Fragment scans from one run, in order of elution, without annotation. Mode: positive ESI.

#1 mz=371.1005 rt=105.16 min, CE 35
329.8485 / 100
355.0336 / 40
347.7586 / 40
330.8681 / 17
348.7661 / 9
352.9599 / 4
350.1028 / 4

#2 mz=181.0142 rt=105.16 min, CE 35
139.9185 / 100
162.9912 / 21
152.9840 / 12
166.0964 / 5
157.9923 / 5
153.9746 / 5

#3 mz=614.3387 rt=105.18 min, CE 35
572.7237 / 100
573.6307 / 64
590.6567 / 41
596.4355 / 25
523.7604 / 14
591.6432 / 13
595.3899 / 13
568.0419 / 12
593.1453 / 11
597.3024 / 9
541.2659 / 8
496.8392 / 8
570.4169 / 8
593.7731 / 6
592.3799 / 6
598.8784 / 6
549.6957 / 5
578.8512 / 5
533.9420 / 5
526.4594 / 5
351.1359 / 4
603.3928 / 4
586.4180 / 4

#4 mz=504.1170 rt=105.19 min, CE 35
486.3384 / 100
462.7895 / 72
395.2621 / 56
266.0619 / 42
237.9755 / 39
460.3190 / 35
487.3551 / 28
475.4465 / 15
265.1131 / 13
415.6755 / 13
476.3061 / 11
411.2437 / 10
481.7512 / 9
459.0885 / 9
396.2144 / 9
483.4976 / 9
488.9066 / 8
432.4839 / 8
443.2624 / 7
397.7291 / 6
461.4417 / 5
369.3661 / 5
457.8705 / 5
413.7105 / 5
463.7553 / 5
281.0750 / 5
267.0422 / 5
431.4169 / 4

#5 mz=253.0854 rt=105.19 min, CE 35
211.9009 / 100
151.0043 / 45
225.0529 / 42
234.9392 / 36
212.8790 / 24
229.9610 / 19
211.1759 / 13
197.1646 / 10
238.2375 / 9
210.1346 / 9
209.0095 / 8
223.9999 / 8
129.0244 / 8
171.0187 / 6
229.1222 / 5
235.8858 / 4
152.0946 / 4
223.2586 / 4

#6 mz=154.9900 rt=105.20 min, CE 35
113.8586 / 100

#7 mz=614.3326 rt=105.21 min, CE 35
572.7626 / 100
590.6078 / 67
573.8205 / 44
541.6844 / 39
523.8972 / 35
600.2377 / 31
596.4479 / 27
593.6901 / 24
567.1974 / 24
595.7130 / 23
586.9084 / 21
568.7985 / 19
524.7242 / 17
570.6739 / 16
591.4988 / 15
578.2324 / 13
387.4056 / 12
531.3650 / 12
606.8470 / 12
554.3751 / 11
530.3749 / 10
388.2641 / 10
561.7673 / 10
552.4590 / 9
485.4153 / 9
410.2960 / 9
468.1966 / 9
606.0679 / 8

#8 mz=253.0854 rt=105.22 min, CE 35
211.8800 / 100
225.2069 / 65
151.0897 / 51
234.9466 / 48
224.0618 / 19
211.2070 / 18
229.7916 / 18
238.1650 / 14
209.0845 / 13
232.1916 / 12
235.8640 / 11
212.9242 / 11
197.0931 / 10
210.1020 / 6
226.1722 / 6
207.1844 / 5
144.9819 / 5
240.8934 / 5
152.1341 / 5
183.0776 / 4
128.9941 / 4
105.0005 / 4
221.1492 / 4

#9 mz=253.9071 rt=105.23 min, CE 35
212.8555 / 100
223.8789 / 33
230.8300 / 26
150.9664 / 12
225.1399 / 11
214.8982 / 10
226.0282 / 6
235.9568 / 6
196.9668 / 5

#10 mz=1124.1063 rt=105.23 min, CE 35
991.9930 / 100
1102.3831 / 52
1050.1884 / 41
608.2155 / 15
1059.4517 / 10

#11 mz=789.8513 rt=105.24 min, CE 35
748.6398 / 100
771.2925 / 75
539.4689 / 35
725.6400 / 34
728.6425 / 28
661.8444 / 28
735.2453 / 27
757.4844 / 26
743.5996 / 26
744.4904 / 23
727.8496 / 16
769.3122 / 16
710.2344 / 15
764.4343 / 14
643.5516 / 13
741.3801 / 11
715.6033 / 9
774.4728 / 7
763.3447 / 7
393.2360 / 7
775.2025 / 7
766.6320 / 6

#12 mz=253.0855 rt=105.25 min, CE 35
211.9435 / 100
234.8899 / 98
150.9726 / 85
225.0908 / 78
212.9838 / 28
224.0236 / 23
238.1519 / 18
236.0014 / 16
243.7902 / 16
209.1488 / 13
229.9497 / 12
226.2325 / 12
210.0754 / 9
197.1846 / 8
196.2473 / 8
128.9901 / 8
223.0646 / 8
230.7845 / 7
181.0451 / 6
211.1746 / 6
152.0043 / 6
165.0773 / 6
169.0944 / 5
236.9738 / 5
133.0709 / 5
190.8639 / 5
145.1389 / 5
195.1490 / 5

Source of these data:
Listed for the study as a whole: Petroselinum crispum, blank sample
Acquired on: LTQ-FT (Thermo Fisher Scientific)
Sample: tissue: root; treatment: cultivation shelf grown, 34S labeled; cultivar: Paramount; organism: Petroselinum crispum
Data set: LC-MS analysis of parsley
